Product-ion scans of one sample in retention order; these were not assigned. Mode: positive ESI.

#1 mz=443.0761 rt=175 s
**dominant, over 50%** 291.0540, 351.0385, 369.0491, 397.0439
**major, 20 to 50%** 307.0488, 309.0641, 379.0333
**minor, 5 to 20%** 151.0391, 233.0808, 235.0611, 259.0594, 273.0429, 277.0698, 279.0542, 289.0384, 315.0185, 325.0599, 333.0274, 352.0410, 370.0534, 374.0555, 398.0450, 420.0616
**trace, up to 5%** 191.0709, 265.0746, 292.0573, 361.0234, 363.0526

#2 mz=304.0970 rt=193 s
**dominant, over 50%** 258.0650
**major, 20 to 50%** 276.0755
**minor, 5 to 20%** 240.0541, 259.0685, 260.0896, 281.0809
**trace, up to 5%** 113.0598, 165.0883, 195.0990, 222.0428

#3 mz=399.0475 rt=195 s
**dominant, over 50%** 399.0484
**major, 20 to 50%** 339.0273
**trace, up to 5%** 263.0585, 299.0997, 303.0294, 340.0305, 357.0952

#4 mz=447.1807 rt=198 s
**dominant, over 50%** 258.0649, 406.1535
**major, 20 to 50%** 424.1642
**minor, 5 to 20%** 240.0540, 276.0755, 405.1329, 407.1569, 447.1810
**trace, up to 5%** 222.0421, 259.0661, 281.0810, 425.1673

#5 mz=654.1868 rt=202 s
**dominant, over 50%** 378.0506, 420.0978
**minor, 5 to 20%** 377.0425, 379.0536, 421.1006
**trace, up to 5%** 345.0166, 360.0401

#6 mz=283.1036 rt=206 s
**dominant, over 50%** 260.0874, 283.1034
**minor, 5 to 20%** 177.0884, 194.1154, 242.0763, 261.0908, 278.0979
**trace, up to 5%** 57.0702, 69.0700, 81.0699, 95.0855, 97.1012, 111.0805, 178.0863, 198.1125, 204.1021, 207.0990, 219.0654, 222.1124, 224.1283, 259.0947

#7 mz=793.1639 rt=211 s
**dominant, over 50%** 471.0973
**minor, 5 to 20%** 261.0762, 400.0844, 410.0706, 425.0916, 428.0330, 438.0641, 443.1028, 453.0865, 456.0734, 472.0996, 497.0763, 512.1230, 515.0875
**trace, up to 5%** 188.0832, 216.0775, 217.0856, 254.0110, 290.0237, 303.0501, 383.0426, 426.0967, 428.0854, 429.0428, 452.0800, 454.0905, 470.2159

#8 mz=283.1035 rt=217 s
**dominant, over 50%** 260.0874, 283.1034
**minor, 5 to 20%** 151.0502, 163.0502, 177.0884, 219.1130, 242.0761, 261.0910, 278.0979
**trace, up to 5%** 57.0702, 69.0700, 72.0808, 81.0700, 83.0855, 86.0964, 95.0855, 97.1013, 111.0805, 152.0342, 178.0856, 207.0989, 220.1165, 222.1127, 236.1416, 237.1612, 246.0848, 259.0951

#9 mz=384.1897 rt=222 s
**dominant, over 50%** 343.1628
**minor, 5 to 20%** 229.1185, 261.1072, 337.1596, 344.1660
**trace, up to 5%** 152.0707, 239.1392, 267.1341, 323.1439, 342.1390

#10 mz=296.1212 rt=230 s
**dominant, over 50%** 203.1065, 241.0857, 259.0963, 277.1068
**major, 20 to 50%** 193.0495, 213.0909, 217.0858, 231.1015, 242.0890, 260.0997
**minor, 5 to 20%** 69.0335, 189.0910, 194.0529, 204.1099, 205.0858, 214.0943, 218.0892, 229.0858, 232.1048, 278.1101, 296.1205
**trace, up to 5%** 55.0182, 175.0752, 179.0338, 206.0893, 215.1069, 219.1020, 230.0890

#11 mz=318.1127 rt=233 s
**dominant, over 50%** 272.0806
**major, 20 to 50%** 290.0911
**minor, 5 to 20%** 148.0756, 254.0696, 273.0840, 295.0963
**trace, up to 5%** 120.0808, 149.0794, 229.0746, 236.0580, 276.0687, 277.0863, 299.1387

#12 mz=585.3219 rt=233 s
**dominant, over 50%** 165.0884, 195.0990
**major, 20 to 50%** 177.0883, 207.0989, 283.1514
**minor, 5 to 20%** 271.1515, 289.1619, 301.1620
**trace, up to 5%** 166.0927, 196.1025, 241.1408, 253.1408, 269.1360, 377.2144

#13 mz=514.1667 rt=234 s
**dominant, over 50%** 258.0918, 452.1649, 496.1551
**major, 20 to 50%** 478.1445, 514.1678
**minor, 5 to 20%** 110.0602, 163.0727, 165.0885, 195.0991, 242.0982, 281.1072, 421.0738, 422.1547, 434.1542, 450.1490, 453.1685, 470.1754, 497.1606
**trace, up to 5%** 151.0727, 177.0886, 207.0993, 225.1097, 239.1250, 272.1091, 357.1656, 422.0804, 468.1644, 479.1490

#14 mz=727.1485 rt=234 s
**dominant, over 50%** 272.0807, 433.1643, 434.1676
**major, 20 to 50%** 257.0810, 273.0841, 275.0917, 290.0909, 435.0538, 435.1670
**minor, 5 to 20%** 198.1131, 215.0701, 229.0856, 254.0685, 278.0497, 287.0708, 293.1023, 295.0962, 315.0652, 316.0733, 371.0375, 392.0660, 399.0312, 417.0458, 419.1752, 451.1760, 452.1781, 457.1453, 529.1011

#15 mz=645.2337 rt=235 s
**dominant, over 50%** 392.0662, 448.1287
**minor, 5 to 20%** 336.0037, 345.0164, 393.0689, 449.1317
**trace, up to 5%** 334.9952, 350.0553, 374.0559

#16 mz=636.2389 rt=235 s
**dominant, over 50%** 457.1448, 636.2390
**minor, 5 to 20%** 278.0502, 439.1343, 442.0845, 458.1472
**trace, up to 5%** 124.0394, 138.0914, 180.1019, 362.0710, 401.0815, 410.0941, 438.1384, 440.1375, 456.1505, 472.1320, 579.1689

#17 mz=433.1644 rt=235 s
**dominant, over 50%** 272.0806, 433.1642
**major, 20 to 50%** 290.0911
**minor, 5 to 20%** 254.0697, 273.0839, 295.0964
**trace, up to 5%** 211.0640, 229.0747, 236.0583, 392.0663

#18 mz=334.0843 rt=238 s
**dominant, over 50%** 270.0423, 288.0529, 293.0582
**major, 20 to 50%** 311.0688
**minor, 5 to 20%** 158.9739, 252.0308, 271.0451, 294.0610, 334.0848
**trace, up to 5%** 176.9845, 177.0910, 234.1489, 289.0558, 312.0718

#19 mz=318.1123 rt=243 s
**dominant, over 50%** 272.0806
**major, 20 to 50%** 290.0911
**minor, 5 to 20%** 254.0697, 273.0840, 295.0963
**trace, up to 5%** 229.0743, 236.0580, 277.0852

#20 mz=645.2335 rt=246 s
**dominant, over 50%** 392.0663, 448.1289
**minor, 5 to 20%** 336.0038, 345.0164, 393.0689, 449.1321
**trace, up to 5%** 350.0559, 374.0560

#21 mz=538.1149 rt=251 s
**dominant, over 50%** 496.1037
**major, 20 to 50%** 178.0839, 208.0403, 310.0446, 311.0523
**minor, 5 to 20%** 209.0480, 497.1069, 538.1139
**trace, up to 5%** 210.0558, 252.0663, 265.0472, 293.0421, 309.0371, 312.0559, 425.0175, 478.0926, 480.0738, 494.1260, 495.0952

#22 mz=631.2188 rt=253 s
**dominant, over 50%** 378.0507, 434.1133
**major, 20 to 50%** 267.1703, 295.1651, 392.0665, 448.1291
**minor, 5 to 20%** 336.0043, 345.0169, 379.0537, 393.0697, 435.1166, 449.1334
**trace, up to 5%** 84.0808, 168.1018, 272.0802, 323.1598, 334.9958, 336.0415, 350.0555, 360.0405, 374.0564, 433.1659

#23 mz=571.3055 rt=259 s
**dominant, over 50%** 177.0883, 207.0989, 283.1513
**major, 20 to 50%** 165.0884, 195.0990
**minor, 5 to 20%** 151.0727, 163.0726, 225.1095, 239.1251, 253.1408, 269.1357, 301.1618
**trace, up to 5%** 178.0924, 208.1022, 257.1356, 271.1511, 284.1540, 315.1774

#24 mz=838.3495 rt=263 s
**dominant, over 50%** 177.0883, 207.0989
**major, 20 to 50%** 283.1513, 392.0665, 448.1291
**minor, 5 to 20%** 253.1409, 301.1619, 449.1331, 492.1548
**trace, up to 5%** 178.0923, 208.1023, 209.1509, 269.1351, 284.1533, 329.1933, 336.0034, 377.2141, 393.0701, 419.1753, 536.1805, 654.2568

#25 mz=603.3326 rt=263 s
**dominant, over 50%** 177.0883, 195.0991, 207.0990, 283.1515
**major, 20 to 50%** 163.0726, 165.0884, 239.1253, 301.1620
**minor, 5 to 20%** 151.0728, 214.0481, 225.1095, 227.1255, 253.1408, 269.1358, 315.1778, 378.0510, 406.1604, 413.2119, 420.0978, 511.0351, 567.0969, 585.1017
**trace, up to 5%** 208.1019, 215.1271, 271.1516, 291.0652, 405.1592, 568.0994

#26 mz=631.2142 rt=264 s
**dominant, over 50%** 378.0508, 392.0666, 434.1133
**major, 20 to 50%** 448.1290
**minor, 5 to 20%** 336.0034, 345.0168, 379.0534, 393.0698, 435.1158, 449.1321
**trace, up to 5%** 278.9829, 334.9958, 336.0413, 360.0395, 374.0571, 391.0700, 398.1171, 416.1281, 613.2335

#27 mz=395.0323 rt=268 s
**dominant, over 50%** 330.9900, 349.0005, 354.0058
**minor, 5 to 20%** 312.9778, 331.9929, 350.0033, 355.0085, 372.0163, 395.0326
**trace, up to 5%** 86.0601, 198.1126, 344.9694, 353.1551, 376.1173

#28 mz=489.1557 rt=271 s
**dominant, over 50%** 392.0662, 448.1287
**major, 20 to 50%** 336.0037
**minor, 5 to 20%** 345.0164, 374.0558, 393.0690, 449.1318
**trace, up to 5%** 278.9822, 334.9955, 350.0554, 391.0580, 419.0898

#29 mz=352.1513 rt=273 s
**dominant, over 50%** 352.1517
**trace, up to 5%** 81.0699, 93.0699, 95.0854, 105.0699, 107.0857, 109.1011, 119.0855, 121.1012, 133.1012, 145.1013, 147.1167, 149.0962, 165.0883, 175.1481, 177.0884, 192.0269, 212.9718, 226.9517, 233.1899, 254.9819, 255.0766, 259.2061, 304.0992, 309.1812, 311.1973, 317.0807, 321.0754

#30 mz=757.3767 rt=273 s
**dominant, over 50%** 437.2155
**major, 20 to 50%** 343.1513
**minor, 5 to 20%** 203.1042, 438.2186
**trace, up to 5%** 163.0365, 344.1546, 401.1946

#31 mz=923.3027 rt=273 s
**dominant, over 50%** 509.0762
**major, 20 to 50%** 453.0136
**minor, 5 to 20%** 454.0164, 510.0791
**trace, up to 5%** 347.9923, 396.9973, 452.0059

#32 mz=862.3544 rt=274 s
**dominant, over 50%** 392.0661, 448.1286
**minor, 5 to 20%** 336.0037, 393.0689, 449.1317
**trace, up to 5%** 345.0161, 374.0556, 622.1948, 665.2496

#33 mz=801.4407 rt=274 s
**dominant, over 50%** 387.2142, 437.2156
**major, 20 to 50%** 247.1669
**minor, 5 to 20%** 388.2173, 438.2186
**trace, up to 5%** 248.1702, 401.1942, 434.2075

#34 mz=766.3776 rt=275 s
**dominant, over 50%** 437.2158
**major, 20 to 50%** 352.1518
**minor, 5 to 20%** 438.2188
**trace, up to 5%** 353.1554, 401.1943, 419.1682, 570.0244

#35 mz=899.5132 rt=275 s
**dominant, over 50%** 437.2155
**major, 20 to 50%** 485.2869
**minor, 5 to 20%** 438.2184, 486.2905
**trace, up to 5%** 401.1944

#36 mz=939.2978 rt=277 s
**dominant, over 50%** 525.0718
**major, 20 to 50%** 469.0088
**minor, 5 to 20%** 523.0768, 526.0746
**trace, up to 5%** 363.9873, 412.9938, 467.0137, 468.0021, 470.0121, 524.0807

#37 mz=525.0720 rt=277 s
**dominant, over 50%** 469.0087, 525.0717
**minor, 5 to 20%** 363.9873, 364.9941, 412.9940, 468.0007, 470.0117
**trace, up to 5%** 328.9704, 345.9741, 346.9845, 347.9919, 399.0038, 404.0190, 425.9904, 426.9980, 429.9981, 440.0070, 441.0141, 445.0078, 450.9980, 454.0229, 496.0318

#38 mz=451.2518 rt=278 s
**dominant, over 50%** 177.0883, 207.0990
**major, 20 to 50%** 275.0552, 283.1513, 395.0731
**minor, 5 to 20%** 253.1410, 267.1199, 301.1617, 329.1924, 349.0235, 377.2142, 394.0709
**trace, up to 5%** 178.0925, 193.1196, 208.1023, 223.1294, 269.1355, 276.0585, 284.1544, 338.0077, 339.0102, 359.2037, 367.0338

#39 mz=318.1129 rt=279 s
**dominant, over 50%** 272.0806
**major, 20 to 50%** 290.0912, 295.0964
**minor, 5 to 20%** 254.0697, 273.0855, 276.0566
**trace, up to 5%** 229.0746, 236.0581, 277.0860, 278.0490, 301.0862, 313.1074, 318.1140

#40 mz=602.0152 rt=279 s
**dominant, over 50%** 602.0141
**minor, 5 to 20%** 163.0726, 177.0884, 207.0989, 405.1605, 446.0728
**trace, up to 5%** 195.0988, 195.1494, 223.1461, 225.1097, 239.1253, 253.1409, 269.1354, 283.1512, 301.1616, 346.9850, 364.9955, 404.1637, 419.1761, 427.0590, 428.0623, 429.0588, 445.0697, 447.0702, 474.1378, 480.1300, 508.1257, 558.9953

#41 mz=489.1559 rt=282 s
**dominant, over 50%** 392.0660, 448.1285
**major, 20 to 50%** 336.0037
**minor, 5 to 20%** 345.0163, 374.0556, 393.0688, 449.1317
**trace, up to 5%** 278.9821, 334.9955, 350.0553, 391.0581, 419.0898

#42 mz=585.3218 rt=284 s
**dominant, over 50%** 165.0884, 177.0883, 195.0989, 207.0989, 283.1513
**minor, 5 to 20%** 163.0726, 239.1250, 253.1408, 271.1513, 289.1617, 301.1618, 448.0839, 451.0346, 463.1072, 481.1187, 507.0979, 525.1086
**trace, up to 5%** 178.0925, 196.1025, 208.1023, 212.0831, 241.1408, 269.1354, 284.1538, 315.1774, 377.2141, 449.0874, 464.1123

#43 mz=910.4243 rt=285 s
**dominant, over 50%** 392.0663, 448.1288
**major, 20 to 50%** 620.2662, 695.3108
**minor, 5 to 20%** 336.0036, 390.0709, 393.0691, 409.2734, 419.1753, 445.2948, 446.1338, 449.1320, 638.2769, 647.2904, 677.3000, 696.3134
**trace, up to 5%** 313.2166, 345.0166, 374.0568, 410.2767, 427.2837, 450.1319, 564.2394, 607.2592, 621.2697, 678.3035, 713.3172, 714.1594

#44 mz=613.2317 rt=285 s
**dominant, over 50%** 391.0712, 416.1280, 473.1859, 613.2328
**major, 20 to 50%** 274.0650, 276.0806, 294.0915, 307.0136, 335.0085, 392.0773, 398.1171
**minor, 5 to 20%** 134.1091, 204.1510, 228.0597, 230.0750, 272.0497, 290.0601, 302.0595, 308.0704, 317.1068, 352.1125, 363.0760, 370.1225, 380.1093, 417.1310, 432.0977, 455.1750, 474.1891

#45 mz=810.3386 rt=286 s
**dominant, over 50%** 416.1279, 613.2331
**major, 20 to 50%** 391.0712, 392.0685, 448.1291, 473.1859, 614.2366
**minor, 5 to 20%** 274.0650, 276.0807, 294.0915, 307.0139, 308.0697, 335.0085, 352.1120, 363.0758, 370.1224, 390.0715, 398.1171, 417.1314, 432.0977, 446.1339, 449.1320, 455.1744, 474.1892, 571.2173
**trace, up to 5%** 290.0594, 336.0049, 393.0708

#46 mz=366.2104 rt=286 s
**dominant, over 50%** 323.1964
**major, 20 to 50%** 156.1019, 324.1996
**minor, 5 to 20%** 203.1065, 287.1752, 288.1789, 305.1858, 306.1891
**trace, up to 5%** 81.0700, 95.0855, 109.1011, 123.0442, 133.1012, 138.0913, 141.0546, 157.1056, 168.1019, 189.1640, 198.1125, 325.2019, 329.2104, 330.2128, 347.2204, 348.0088, 366.2120

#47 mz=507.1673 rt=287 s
**dominant, over 50%** 392.0663, 448.1290
**minor, 5 to 20%** 247.1329, 336.0042, 345.0171, 345.2064, 374.0558, 393.0687, 449.1324, 451.0192
**trace, up to 5%** 71.0857, 81.0699, 127.0753, 177.0895, 189.0912, 191.1069, 217.0493, 219.1128, 278.9825, 334.9944, 350.0565, 391.0597, 416.1112, 467.2746, 470.2986, 489.1624, 490.1056

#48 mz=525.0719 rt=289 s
**dominant, over 50%** 469.0090, 525.0717
**minor, 5 to 20%** 363.9875, 412.9938, 470.0120
**trace, up to 5%** 198.1126, 289.0711, 291.1328, 346.9845, 347.9919, 364.9941, 387.0050, 399.0040, 404.0178, 425.9918, 427.0005, 429.9983, 440.0052, 441.0134, 454.0211, 467.9990, 482.0204, 482.0885, 483.0251, 483.2697, 484.0291, 485.2886, 496.0302

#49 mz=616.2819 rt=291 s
**dominant, over 50%** 419.1756
**minor, 5 to 20%** 163.0726, 177.0883, 195.0990, 207.0989, 225.1095, 283.1514, 420.1789
**trace, up to 5%** 165.0884, 239.1251, 253.1410, 258.1701, 301.1618, 362.1044, 363.1129

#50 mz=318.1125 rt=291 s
**dominant, over 50%** 272.0806
**major, 20 to 50%** 290.0912, 295.0964
**minor, 5 to 20%** 254.0698, 273.0840, 277.0859, 285.0395, 286.0428
**trace, up to 5%** 229.0746, 236.0581, 278.0508, 296.0995, 313.1075, 318.1140

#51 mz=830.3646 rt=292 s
**dominant, over 50%** 392.0663, 448.1289
**minor, 5 to 20%** 336.0039, 393.0692, 449.1320, 615.2477, 633.2574
**trace, up to 5%** 345.0162, 374.0563, 418.1321, 485.1501, 503.1603, 536.2094, 554.2188, 597.2386

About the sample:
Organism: Alternaria
Instrument: Q Exactive
Sample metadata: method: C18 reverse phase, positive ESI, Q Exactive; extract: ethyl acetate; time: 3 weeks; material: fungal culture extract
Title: Chemical and Genetic Fungal Diversity
Keywords: LCMS, ALTERNARIA
Repository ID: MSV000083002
